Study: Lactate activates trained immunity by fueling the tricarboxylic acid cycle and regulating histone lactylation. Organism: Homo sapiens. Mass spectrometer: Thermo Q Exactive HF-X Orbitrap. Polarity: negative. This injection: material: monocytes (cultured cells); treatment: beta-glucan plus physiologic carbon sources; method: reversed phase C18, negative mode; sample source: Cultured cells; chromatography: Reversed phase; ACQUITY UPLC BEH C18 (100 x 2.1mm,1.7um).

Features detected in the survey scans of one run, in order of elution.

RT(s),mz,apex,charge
499,395.200,3.4e4,1
499,572.265,3.3e4,1
499,355.231,2.7e4,1
499,248.080,2.3e4,2
499,431.222,1.3e4,-
499,497.168,9.9e3,-
499,77.808,8.7e3,-
499,437.170,7.4e3,-
499,387.195,7.6e4,1
499,397.224,7.0e4,1
499,414.214,1.5e4,-
499,306.175,1.0e4,-
500,167.035,9.2e3,-
500,375.219,1.3e5,1
500,398.201,1.0e4,-
500,443.206,7.7e3,-
501,313.239,1.9e5,1
501,145.051,3.7e4,-
501,644.324,2.6e4,1
501,171.140,1.8e4,-
501,105.020,1.7e4,-
501,408.297,1.5e4,-
502,556.270,1.1e5,1
502,267.197,6.0e4,1
502,351.219,3.0e4,1
503,397.109,1.8e5,1
503,433.086,2.2e4,-
503,210.937,7.4e3,-
503,277.145,4.2e4,-
503,365.198,2.6e4,1
503,443.115,1.8e4,1
503,284.133,1.3e4,-
503,355.169,1.0e4,-
503,345.033,8.8e3,-
503,424.929,7.7e3,-
503,435.083,7.4e3,-
503,152.979,2.7e4,-
503,311.202,8.1e3,-
504,317.176,1.9e4,1
504,498.290,6.1e4,1
